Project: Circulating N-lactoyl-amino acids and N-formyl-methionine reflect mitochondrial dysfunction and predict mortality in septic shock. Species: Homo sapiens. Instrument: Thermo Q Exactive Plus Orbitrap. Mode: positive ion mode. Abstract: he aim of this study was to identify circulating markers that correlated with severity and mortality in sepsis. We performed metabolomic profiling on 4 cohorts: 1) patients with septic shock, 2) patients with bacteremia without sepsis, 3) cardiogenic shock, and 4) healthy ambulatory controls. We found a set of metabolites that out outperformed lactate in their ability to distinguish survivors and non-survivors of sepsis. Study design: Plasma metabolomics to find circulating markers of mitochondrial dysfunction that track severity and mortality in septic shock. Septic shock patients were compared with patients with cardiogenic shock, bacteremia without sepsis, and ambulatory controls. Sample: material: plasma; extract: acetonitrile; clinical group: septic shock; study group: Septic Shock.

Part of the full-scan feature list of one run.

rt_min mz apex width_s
6.22 739.418 3.0e5 21
6.22 93.667 2.6e5 7
6.22 524.953 2.4e5 16
6.22 129.002 2.4e5 29
6.22 558.965 2.0e5 8
6.22 71.658 1.9e5 18
6.22 915.905 1.4e5 9
6.24 691.496 1.4e6 8
6.24 704.953 1.4e6 22
6.24 907.983 1.4e6 7
6.24 919.963 1.4e6 7
6.24 703.476 1.3e6 8
6.24 660.964 1.2e6 22
6.24 720.015 1.2e6 7
6.24 960.965 1.2e6 8
6.24 674.456 1.1e6 9
6.24 128.949 1.1e6 17
6.24 75.444 1.1e6 7
6.24 510.450 1.0e6 11
6.24 551.451 1.0e6 13
6.24 972.944 1.0e6 10
6.24 773.499 9.8e5 7
6.24 732.497 9.5e5 9
6.24 785.479 9.3e5 7
6.24 826.481 8.7e5 7
6.24 228.022 8.6e5 34
6.24 931.943 7.9e5 10
6.24 486.488 7.6e5 8
6.24 896.003 7.1e5 11
6.24 809.441 6.6e5 11
6.24 838.463 6.6e5 9
6.24 742.967 6.5e5 10
6.24 604.433 6.2e5 21
6.24 228.992 6.1e5 34
6.24 469.448 5.7e5 22
6.24 879.463 5.6e5 9
6.24 768.440 5.2e5 9
6.24 989.986 5.0e5 7
6.24 950.959 5.0e5 7
6.24 937.504 5.0e5 6
6.24 850.441 4.9e5 10
6.24 949.484 4.2e5 7
6.24 973.446 4.1e5 7
6.24 966.025 4.0e5 6
6.24 187.009 4.0e5 16
6.24 657.415 3.7e5 15
6.24 427.945 3.7e5 10
6.24 761.519 3.6e5 6
6.24 399.927 3.5e5 23
6.24 434.984 3.4e5 31
6.24 638.513 3.1e5 17
6.24 186.967 2.9e5 34
6.24 862.422 2.8e5 18
6.24 824.970 2.8e5 30
6.24 108.249 2.6e5 10
6.24 169.980 2.4e5 21
6.24 964.956 2.3e5 6
6.24 556.007 2.3e5 6
6.24 128.969 2.1e5 11
6.24 360.946 1.9e5 14
6.26 668.894 1.1e6 18
6.26 861.921 6.3e5 17
6.26 984.925 4.1e5 21
6.26 932.445 4.0e5 10
6.26 555.000 3.4e5 15
6.26 457.467 3.3e5 18
6.26 766.928 2.5e5 26
6.26 459.922 2.3e5 13
6.26 128.937 2.0e5 22
6.28 225.034 1.2e6 3
6.28 105.006 3.0e5 31
6.28 606.955 2.1e5 9
6.28 214.058 1.8e5 8
6.30 274.910 1.4e6 5
6.30 486.977 1.3e6 5
6.30 441.034 1.0e6 5
6.30 503.009 9.9e5 3
6.30 140.068 6.1e5 5
6.30 568.980 5.5e5 3
6.30 318.900 5.3e5 3
6.30 340.882 4.5e5 3
6.30 296.918 3.9e5 5
6.30 262.166 2.6e5 3
6.30 208.939 2.4e5 8
6.30 402.882 2.2e5 12
6.31 717.055 1.0e6 3
6.31 264.119 8.6e5 7
6.31 84.044 8.5e5 3
6.31 151.048 6.4e5 6
6.31 739.037 6.4e5 5
6.31 375.005 3.8e5 5
6.31 162.076 2.2e5 10
6.31 84.081 1.3e5 22
6.31 696.989 1.2e5 5
6.31 209.073 1.2e5 6
6.31 360.150 1.1e5 6
6.31 229.050 1.1e5 5
6.31 288.087 1.1e5 12
6.31 340.111 8.7e4 5
6.31 781.028 8.5e4 5
6.31 112.087 8.5e4 14
6.31 247.004 7.8e4 6
6.31 372.995 7.4e4 5
6.31 202.069 6.7e4 6
6.33 176.103 1.3e6 6
6.33 155.043 8.1e5 5
6.33 152.032 4.7e5 6
6.33 353.023 3.6e5 5
6.33 288.119 3.4e5 6
6.33 165.051 3.1e5 6
6.33 86.096 3.1e5 31
6.33 367.121 2.5e5 5
6.33 318.130 2.2e5 5
6.33 346.009 2.1e5 6
6.33 133.061 2.1e5 10
6.33 159.113 2.0e5 5
6.33 227.064 2.0e5 4
6.33 187.071 1.9e5 4
6.33 263.056 1.7e5 5
6.33 331.111 1.7e5 5
6.33 109.060 1.6e5 8
6.33 78.765 1.6e5 5
6.33 143.118 1.6e5 6
6.33 289.071 9.4e4 6
6.33 144.066 6.5e4 18
6.35 376.142 7.4e5 6
6.35 185.032 3.8e5 6
6.35 157.074 2.4e5 12
6.35 95.060 1.4e5 13
6.35 379.149 1.4e5 5
6.35 249.119 1.1e5 6
6.35 367.991 1.1e5 6
6.35 335.126 6.2e4 6
6.37 229.155 3.6e5 17
6.37 264.090 9.6e4 8
6.37 93.045 8.0e4 11
6.37 82.052 6.7e4 14
6.39 102.091 1.2e6 24
6.39 171.169 8.2e5 23
6.39 146.118 4.6e5 17
6.39 263.124 1.9e5 8
6.39 380.874 1.4e5 12
6.39 446.846 1.1e5 7
6.39 422.885 1.1e5 6
6.39 486.865 9.0e4 6
6.39 424.864 8.7e4 11
6.39 250.892 7.6e4 12
6.39 153.159 7.3e4 21
6.39 184.920 7.1e4 12
6.39 290.160 6.5e4 14
6.41 78.956 1.6e5 14
6.41 570.847 7.6e4 6
6.41 400.903 5.8e4 6
6.43 257.074 3.1e5 8
6.43 279.056 1.3e5 7
6.43 257.062 9.7e4 6
6.43 301.038 8.3e4 6
6.43 232.129 7.8e4 4
6.45 191.066 2.1e5 10
6.45 108.056 1.5e5 18
6.45 337.153 1.3e5 10
6.45 245.113 1.1e5 6
6.45 349.111 1.1e5 5
6.45 145.134 9.1e4 13
6.45 399.128 8.4e4 7
6.45 213.048 6.7e4 7
6.49 365.203 5.8e5 6
6.49 346.020 4.6e5 6
6.49 104.071 2.6e5 13
6.49 145.097 1.8e5 5
6.49 342.017 1.7e5 5
6.49 368.002 1.6e5 5
6.49 86.060 1.1e5 14
6.49 170.085 6.3e4 7
6.51 372.190 1.3e6 11
6.51 320.035 6.3e5 7
6.51 102.055 4.1e5 6
6.51 88.076 3.8e5 16
6.51 298.101 3.5e5 5
6.51 101.071 3.2e5 48
6.51 305.146 2.0e5 5
6.51 371.223 2.0e5 6
6.51 371.187 1.5e5 11
6.51 180.894 1.4e5 9
6.51 166.916 1.0e5 9
6.51 332.145 9.0e4 12
6.51 136.062 8.8e4 17
6.51 176.067 7.0e4 10
6.51 90.091 6.6e4 17
6.53 137.983 1.2e6 5
6.53 132.066 1.1e6 5
6.53 382.837 8.8e5 6
6.53 183.965 6.7e5 6
6.53 284.870 5.9e5 7
6.53 191.103 5.8e5 12
6.53 133.028 5.3e5 4
6.53 257.933 4.5e5 4
6.53 132.077 4.5e5 21
6.53 240.906 3.9e5 5
6.53 309.129 3.4e5 6
